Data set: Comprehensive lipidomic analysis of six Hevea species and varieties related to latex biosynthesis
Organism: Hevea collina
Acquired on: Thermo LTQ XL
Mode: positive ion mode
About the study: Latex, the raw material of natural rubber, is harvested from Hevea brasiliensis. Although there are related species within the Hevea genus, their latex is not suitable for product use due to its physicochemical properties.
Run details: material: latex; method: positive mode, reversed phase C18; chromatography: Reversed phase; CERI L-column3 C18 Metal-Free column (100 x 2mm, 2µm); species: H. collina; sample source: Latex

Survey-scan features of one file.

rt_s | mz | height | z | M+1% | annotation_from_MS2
1621 | 750.7 | 1.5e5 | 1 | 54 |
1621 | 705.6 | 6.6e4 | - | - |
1621 | 1091.7 | 5.7e4 | 1 | 68 |
1621 | 601.5 | 5.1e4 | 1 | 41 |
1621 | 599.5 | 4.9e4 | 1 | 40 |
1621 | 919.7 | 3.0e4 | 1 | 58 |
1621 | 575.5 | 2.7e4 | 1 | 40 |
1621 | 1136.7 | 2.4e4 | - | - |
1621 | 881.8 | 1.9e4 | - | - |
1621 | 782.7 | 1.6e4 | - | - |
1625 | 954.8 | 9.3e5 | - | - |
1625 | 898.8 | 4.1e5 | 1 | 69 | TG 54:5, C57H100O6 [M+NH4]+
1625 | 998.8 | 3.7e5 | 1 | 67 |
1625 | 979.8 | 1.4e5 | 1 | 68 |
1625 | 975.8 | 8.7e4 | 1 | 64 |
1625 | 991.7 | 6.3e4 | 1 | 73 |
1625 | 1022.9 | 4.0e4 | 1 | 72 |
1625 | 904.7 | 3.3e4 | - | - |
1625 | 1024.9 | 3.2e4 | 1 | 86 |
1625 | 499.4 | 1.3e4 | - | - |
1629 | 911.8 | 9.5e5 | - | - |
1629 | 885.8 | 2.8e5 | 1 | 59 |
1629 | 629.5 | 4.6e4 | - | - |
1629 | 907.7 | 2.9e4 | - | - |
1629 | 305.2 | 2.6e4 | - | - |
1629 | 703.6 | 1.1e4 | - | - |
1632 | 912.8 | 9.1e5 | 1 | 31 |
1632 | 956.8 | 6.8e5 | 1 | 63 |
1632 | 928.8 | 4.8e5 | 1 | 61 |
1632 | 933.8 | 1.4e5 | 1 | 63 |
1632 | 949.7 | 9.5e4 | 1 | 83 |
1632 | 938.8 | 5.5e4 | - | - |
1632 | 1498.4 | 4.1e4 | 1 | 133 |
1632 | 943.8 | 3.1e4 | - | - |
1632 | 1490.5 | 2.2e4 | 1 | 113 |
1632 | 395.4 | 1.4e4 | - | - |
1632 | 1488.4 | 1.2e4 | - | - |
1636 | 967.8 | 4.6e5 | 1 | 63 |
1636 | 866.7 | 3.0e5 | 1 | 69 |
1636 | 894.8 | 1.5e5 | 1 | 64 |
1636 | 736.7 | 1.1e5 | 1 | 63 |
1636 | 764.7 | 9.9e4 | 1 | 52 |
1636 | 1012.9 | 9.6e4 | 1 | 68 |
1636 | 459.4 | 4.9e4 | - | - |
1636 | 993.8 | 3.2e4 | - | - |
1636 | 1005.7 | 2.9e4 | - | - |
1636 | 989.8 | 2.8e4 | 1 | 75 |
1636 | 720.6 | 2.5e4 | - | - |
1636 | 796.7 | 2.4e4 | - | - |
1636 | 604.5 | 2.2e4 | - | - |
1636 | 849.7 | 2.1e4 | - | - |
1636 | 627.5 | 2.1e4 | - | - |
1636 | 1366.4 | 1.5e4 | - | - |
1636 | 249.1 | 9.8e3 | - | - |
1640 | 925.8 | 7.8e5 | 1 | 68 |
1640 | 970.8 | 1.8e5 | 1 | 62 |
1640 | 947.8 | 6.1e4 | 1 | 46 |
1640 | 944.8 | 4.3e4 | 1 | 55 |
1640 | 1091.0 | 3.7e4 | 1 | 68 |
1640 | 797.7 | 2.1e4 | - | - |
1640 | 355.1 | 1.2e4 | - | - |
1640 | 973.8 | 1.0e4 | - | - |
1644 | 848.8 | 4.1e4 | 1 | 56 |
1644 | 1572.4 | 3.5e4 | 1 | 144 |
1644 | 822.8 | 2.5e4 | 1 | 57 |
1644 | 951.8 | 2.3e4 | - | - |
1644 | 577.5 | 1.9e4 | - | - |
1644 | 1562.5 | 1.7e4 | - | - |
1644 | 371.1 | 1.3e4 | - | - |
1644 | 717.6 | 1.1e4 | - | - |
1648 | 397.4 | 1.8e5 | 1 | 27 |
1648 | 874.8 | 1.8e5 | 1 | 72 |
1648 | 705.6 | 6.9e4 | 1 | 59 |
1648 | 1564.5 | 2.6e4 | 1 | 110 |
1652 | 900.8 | 5.6e5 | 1 | 60 |
1652 | 603.5 | 5.4e4 | - | - |
1652 | 905.8 | 4.8e4 | 1 | 50 |
1652 | 810.8 | 2.8e4 | 1 | 72 |
1652 | 921.7 | 2.4e4 | - | - |
1652 | 839.8 | 1.0e4 | - | - |
1656 | 981.8 | 1.4e5 | 1 | 63 |
1656 | 719.6 | 7.5e4 | 1 | 68 |
1656 | 935.8 | 7.1e4 | 1 | 71 |
1656 | 1026.9 | 2.7e4 | - | - |
1656 | 836.8 | 9.9e3 | - | - |
1656 | 537.5 | 9.9e3 | - | - |
1660 | 913.8 | 8.2e5 | 1 | 66 |
1660 | 958.8 | 4.3e5 | 1 | 65 |
1660 | 930.8 | 3.1e5 | 1 | 64 |
1660 | 939.8 | 1.3e5 | 1 | 67 |
1660 | 951.7 | 5.9e4 | 1 | 60 |
1660 | 944.8 | 3.2e4 | - | - |
1660 | 1512.5 | 1.5e4 | 1 | 140 |
1660 | 988.9 | 1.2e4 | - | - |
1660 | 745.3 | 1.0e4 | - | - |
1664 | 895.8 | 6.4e5 | 1 | 26 |
1664 | 922.8 | 3.6e5 | 1 | 77 |
1664 | 995.8 | 4.5e4 | 1 | 68 |
1664 | 877.7 | 4.3e4 | 1 | 86 |
1664 | 908.8 | 3.3e4 | - | - |
1664 | 277.2 | 2.8e4 | - | - |
1664 | 888.8 | 2.1e4 | - | - |
1664 | 1489.1 | 1.2e4 | - | - |
1664 | 331.2 | 1.0e4 | - | - |
1668 | 927.8 | 5.2e5 | - | - |
1668 | 972.9 | 1.0e5 | 1 | 74 |
1668 | 824.8 | 4.9e4 | 1 | 52 |
1668 | 850.8 | 4.8e4 | 1 | 59 |
1668 | 954.8 | 3.1e4 | - | - |
1668 | 1004.9 | 2.2e4 | 1 | 64 |
1668 | 978.9 | 2.2e4 | - | - |
1668 | 949.8 | 2.1e4 | - | - |
1668 | 551.5 | 2.0e4 | - | - |
1668 | 578.5 | 1.0e4 | - | - |
1668 | 698.2 | 9.2e3 | - | - |
1672 | 902.8 | 3.6e5 | 1 | 62 | TG 54:3, C57H104O6 [M+NH4]+
1672 | 876.8 | 1.1e5 | 1 | 62 |
1672 | 931.8 | 9.8e4 | - | - |
1672 | 1159.0 | 3.4e4 | 1 | 76 |
1672 | 1587.5 | 1.9e4 | - | - |
1672 | 1590.5 | 1.7e4 | - | - |
1672 | 917.8 | 1.1e4 | - | - |
1672 | 866.8 | 9.0e3 | - | - |
1676 | 977.7 | 1.6e4 | - | - |
1680 | 838.8 | 1.7e4 | 1 | 74 |
1680 | 1492.2 | 1.4e4 | - | - |
1680 | 1009.8 | 1.3e4 | - | - |
1684 | 941.8 | 7.4e4 | 1 | 67 |
1684 | 986.9 | 3.7e4 | 1 | 70 |
1684 | 1079.3 | 1.4e4 | - | - |
1688 | 922.8 | 3.7e5 | 1 | 69 |
1688 | 951.8 | 1.1e5 | 1 | 28 |
1688 | 955.8 | 4.2e4 | - | - |
1692 | 878.8 | 6.9e4 | 1 | 55 | TG 52:1, C55H104O6 [M+NH4]+
1692 | 852.8 | 3.6e4 | 1 | 64 |
1692 | 807.2 | 2.4e4 | - | - |
1692 | 1004.3 | 2.1e4 | - | - |
1692 | 1032.9 | 1.9e4 | 1 | 103 |
1696 | 904.8 | 9.7e4 | 1 | 70 | TG 54:2, C57H106O6 [M+NH4]+
1696 | 932.9 | 4.6e4 | 1 | 60 |
1696 | 1493.2 | 1.3e4 | - | - |
1696 | 1011.5 | 1.2e4 | - | - |
1700 | 962.8 | 5.8e4 | - | - |
1700 | 1227.1 | 4.6e4 | 1 | 98 |
1700 | 991.9 | 1.7e4 | - | - |
1700 | 685.6 | 1.4e4 | - | - |
1704 | 223.1 | 9.0e3 | - | - |
1712 | 950.8 | 4.5e5 | 1 | 71 |
1712 | 978.9 | 1.8e5 | 1 | 76 |
1712 | 976.8 | 8.7e4 | - | - |
1712 | 906.8 | 4.5e4 | 1 | 68 | TG 54:1, C57H108O6 [M+NH4]+
1712 | 880.8 | 2.2e4 | 1 | 69 |
1712 | 934.9 | 2.2e4 | 1 | 55 |
1712 | 1010.5 | 1.9e4 | - | - |
1712 | 964.8 | 1.8e4 | 1 | 64 |
1712 | 933.9 | 1.4e4 | - | - |
1712 | 981.9 | 1.3e4 | - | - |
1716 | 1003.3 | 3.3e4 | - | - |
1716 | 960.9 | 1.1e4 | - | - |
1720 | 990.9 | 2.1e4 | - | - |
1720 | 716.2 | 1.2e4 | - | - |
1724 | 1295.1 | 4.5e4 | 1 | 103 |
1724 | 1261.4 | 9.1e3 | - | - |
1728 | 745.3 | 1.2e4 | - | - |
1728 | 1325.2 | 9.1e3 | 1 | 105 |
1732 | 1004.9 | 3.4e5 | 1 | 78 |
1732 | 980.9 | 4.7e4 | - | - |
1732 | 1335.4 | 1.8e4 | - | - |
1732 | 987.9 | 1.6e4 | - | - |
1732 | 908.9 | 1.4e4 | 1 | 78 |
1736 | 1018.9 | 2.9e4 | 1 | 83 |
1736 | 1373.4 | 1.2e4 | - | - |
1740 | 1472.4 | 1.5e4 | - | - |
1740 | 1409.4 | 1.4e4 | - | - |
1740 | 1310.9 | 1.1e4 | - | - |
1740 | 1508.9 | 1.0e4 | - | - |
1740 | 1309.4 | 1.0e4 | - | - |
1740 | 1507.5 | 9.5e3 | 1 | 138 |
1740 | 341.1 | 9.1e3 | - | - |
1744 | 1363.2 | 3.0e4 | - | - |
1744 | 1445.9 | 1.7e4 | 1 | 124 |
1744 | 1445.4 | 1.1e4 | - | - |
1748 | 1032.9 | 3.2e5 | 1 | 74 |
1748 | 1060.9 | 1.0e5 | 1 | 83 |
1748 | 1365.2 | 3.6e4 | 1 | 90 |
1748 | 1483.9 | 2.3e4 | - | - |
1748 | 1036.9 | 2.0e4 | - | - |
1748 | 1384.4 | 1.9e4 | 1 | 56 |
1748 | 1583.5 | 1.6e4 | - | - |
1748 | 1384.9 | 1.5e4 | - | - |
1748 | 936.9 | 1.5e4 | 1 | 64 |
1748 | 1545.4 | 1.4e4 | 1 | 107 |
1748 | 1015.9 | 1.4e4 | - | - |
1748 | 1383.9 | 1.1e4 | - | - |
1748 | 1545.9 | 1.0e4 | - | - |
1748 | 989.9 | 1.0e4 | - | - |
1752 | 1006.9 | 1.6e5 | 1 | 73 |
1752 | 1520.9 | 2.9e4 | - | - |
1752 | 1520.4 | 2.8e4 | 1 | 70 |
1752 | 1484.4 | 2.1e4 | - | - |
